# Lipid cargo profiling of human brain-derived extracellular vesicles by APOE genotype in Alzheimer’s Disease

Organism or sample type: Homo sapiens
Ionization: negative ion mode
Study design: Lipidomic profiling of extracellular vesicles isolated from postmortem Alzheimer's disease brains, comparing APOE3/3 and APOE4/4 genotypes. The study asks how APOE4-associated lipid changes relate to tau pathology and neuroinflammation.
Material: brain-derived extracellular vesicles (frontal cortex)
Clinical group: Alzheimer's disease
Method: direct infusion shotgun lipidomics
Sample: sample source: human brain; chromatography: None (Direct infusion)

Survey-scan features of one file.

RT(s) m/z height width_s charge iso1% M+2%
119 604.516 1.0e5 43 - - -
119 752.501 8.9e4 12 - - -
119 818.550 8.7e4 15 - - -
119 865.504 7.9e4 4 - - -
119 827.564 7.9e4 10 - - -
119 556.305 7.7e4 9 - - -
119 602.520 1.4e5 19 - - -
119 727.529 9.8e4 6 - - -
119 893.539 8.3e4 9 - - -
119 631.509 7.8e4 7 - - -
120 890.687 1.3e5 10 - - -
120 589.498 1.1e5 36 - - -
120 859.629 7.8e4 7 - - -
120 909.640 1.0e5 16 - - -
120 743.442 9.6e4 12 - - -
120 843.632 8.7e4 10 - - -
120 788.582 7.8e4 9 - - -
121 830.630 8.2e4 10 - - -
121 837.624 1.4e5 9 - - -
121 876.590 1.0e5 9 - - -
121 656.512 1.0e5 38 - - -
121 765.527 1.0e5 20 - - -
121 668.576 9.9e4 33 - - -
121 874.583 9.6e4 5 - - -
121 657.580 9.1e4 9 - - -
121 870.624 8.9e4 31 - - -
121 761.555 8.6e4 5 - - -
121 821.518 7.8e4 14 - - -
121 782.569 7.7e4 2 - - -
122 846.659 3.7e5 12 - - -
122 874.675 1.1e5 10 - - -
122 898.510 1.0e5 12 - - -
122 773.554 9.0e4 15 - - -
122 601.499 8.7e4 9 - - -
122 879.671 8.0e4 7 - - -
122 790.597 7.8e4 6 - - -
122 709.441 1.1e5 12 - - -
122 796.516 9.2e4 14 - - -
122 794.951 9.2e4 23 - - -
123 940.831 1.0e5 42 - - -
124 577.456 9.5e4 3 - - -
126 724.989 1.1e5 9 - - -
127 918.667 1.5e5 6 - - -
127 936.844 8.8e4 7 - - -
128 700.486 8.7e4 5 - - -
128 594.964 8.3e4 6 - - -
128 872.843 1.3e5 63 - - -
128 751.529 9.1e4 9 - - -
129 678.909 1.2e5 3 - - -
129 752.561 1.1e5 24 - - -
130 727.529 1.1e5 8 - - -
130 739.005 1.0e5 13 - - -
130 670.960 7.7e4 5 - - -
131 724.989 8.9e4 5 - - -
131 845.539 8.4e4 11 - - -
132 848.655 1.3e5 4 - - -
132 878.667 8.8e4 8 - - -
132 791.939 1.5e5 10 - - -
132 934.540 1.0e5 6 - - -
132 845.612 1.0e5 5 - - -
132 685.611 9.1e4 7 - - -
133 878.897 1.3e5 3 - - -
133 620.946 1.5e5 20 - - -
134 586.961 1.2e5 18 - - -
134 650.944 2.0e5 19 - - -
134 554.954 1.9e5 21 - - -
134 583.432 9.9e4 4 - - -
135 734.942 2.1e5 12 - - -
135 818.629 1.2e5 10 - - -
135 823.533 1.2e5 10 - - -
135 907.929 1.1e5 12 - - -
135 904.931 9.0e4 6 - - -
135 565.440 3.7e6 26 1 38 32
135 891.927 3.1e5 10 - - -
135 581.435 2.8e5 20 - - -
135 959.928 2.7e5 9 - - -
135 854.936 2.5e5 21 - - -
135 867.933 2.4e5 10 - - -
135 841.932 2.0e5 14 - - -
135 861.896 1.7e5 15 - - -
135 604.952 1.6e5 30 - - -
135 704.946 1.3e5 20 - - -
135 860.596 1.3e5 14 - - -
135 718.961 1.2e5 6 - - -
135 618.967 1.1e5 12 - - -
135 755.543 9.1e4 10 - - -
135 832.515 9.1e4 3 - - -
135 686.955 9.0e4 6 - - -
136 908.926 7.2e5 14 1 43 -
136 858.929 6.3e5 13 - - -
136 942.928 5.8e5 20 - - -
136 992.925 5.7e5 25 - - -
136 808.932 5.5e5 17 - - -
136 843.436 3.7e5 12 - - -
136 776.438 3.6e5 17 - - -
136 820.934 2.9e5 17 - - -
136 624.955 2.8e5 18 - - -
136 800.934 2.6e5 20 - - -
136 708.938 2.5e5 17 - - -
136 943.430 2.2e5 11 - - -
136 599.426 2.1e5 16 - - -
136 577.456 2.0e5 19 - - -
136 728.906 2.0e5 21 - - -
136 833.931 1.9e5 12 - - -
136 911.893 1.9e5 16 - - -
136 791.940 1.9e5 14 - - -
136 950.925 1.8e5 16 - - -
136 810.440 1.7e5 19 - - -
136 761.902 1.6e5 18 - - -
136 942.424 1.5e5 15 - - -
136 688.951 1.5e5 25 - - -
136 924.929 1.5e5 16 - - -
136 804.939 1.4e5 8 - - -
136 759.437 1.4e5 14 - - -
136 609.455 1.3e5 20 - - -
136 640.949 1.3e5 17 - - -
136 618.450 1.1e5 6 - - -
136 738.948 1.1e5 8 - - -
136 729.564 1.1e5 9 - - -
136 692.448 1.1e5 5 - - -
136 978.891 1.1e5 4 - - -
136 880.499 1.0e5 4 - - -
136 819.520 8.8e4 6 - - -
138 574.958 2.0e5 23 - - -
138 737.495 8.6e4 4 - - -
138 587.319 8.5e4 4 - - -
138 821.858 1.2e5 10 - - -
139 609.951 1.8e6 17 - - -
139 642.947 1.6e6 17 1 7 -
139 692.944 1.4e6 20 - - -
139 792.938 1.3e6 15 - - -
139 775.936 1.2e6 15 1 25 -
139 576.955 1.1e6 12 - - -
139 842.934 9.8e5 17 - - -
139 597.430 7.1e5 13 1 34 -
139 625.945 6.7e5 13 - - -
139 793.439 4.1e5 12 - - -
139 610.452 4.1e5 17 - - -
139 758.934 4.0e5 14 - - -
139 876.432 3.8e5 12 2 69 -
139 593.451 3.6e5 20 - - -
139 717.942 3.4e5 13 - - -
139 767.939 3.0e5 12 - - -
139 690.946 3.0e5 12 - - -
139 608.954 2.9e5 13 - - -
139 676.443 2.5e5 13 1 53 -
139 590.952 2.4e5 16 - - -
139 588.957 2.3e5 16 - - -
139 990.927 2.3e5 10 - - -
139 790.940 2.1e5 20 - - -
139 976.931 2.1e5 17 - - -
139 591.952 2.0e5 17 - - -
139 551.956 2.0e5 16 - - -
139 968.946 2.0e5 16 - - -
139 780.952 1.9e5 8 - - -
139 956.925 1.9e5 14 1 70 -
139 917.929 1.8e5 14 - - -
139 784.939 1.8e5 6 - - -
139 828.900 1.8e5 17 - - -
139 934.945 1.8e5 21 - - -
139 824.939 1.7e5 13 - - -
139 992.421 1.7e5 13 - - -
139 628.912 1.7e5 17 - - -
139 595.916 1.7e5 19 - - -
139 626.446 1.6e5 15 - - -
139 874.933 1.6e5 14 - - -
139 724.947 1.5e5 18 - - -
139 856.931 1.5e5 28 - - -
139 894.892 1.4e5 10 - - -
139 651.950 1.4e5 8 - - -
139 940.929 1.3e5 3 - - -
139 668.964 1.2e5 27 - - -
139 724.487 1.1e5 13 2 115 -
139 718.444 1.1e5 5 - - -
139 840.937 1.0e5 13 - - -
139 906.928 9.8e4 7 - - -
139 674.268 9.5e4 5 - - -
139 801.437 8.7e4 4 - - -
140 559.954 1.6e6 18 - - -
140 659.948 1.4e6 12 - - -
140 742.941 1.3e6 18 - - -
140 592.950 1.3e6 15 1 8 -
140 709.945 1.0e6 19 - - -
140 725.939 1.0e6 17 1 42 -
140 675.942 8.3e5 16 1 59 -
140 925.927 8.0e5 17 - - -
140 759.942 7.8e5 18 - - -
140 626.952 6.5e5 19 - - -
140 809.938 5.5e5 17 - - -
140 693.445 5.1e5 12 - - -
140 584.952 4.7e5 12 2 40 -
140 743.443 4.3e5 12 - - -
140 859.935 4.3e5 15 - - -
140 667.945 4.0e5 12 - - -
140 617.948 4.0e5 12 - - -
140 634.949 3.9e5 7 - - -
140 560.455 3.8e5 20 - - -
140 567.951 3.7e5 14 - - -
140 826.435 3.6e5 11 - - -
140 580.964 3.5e5 11 - - -
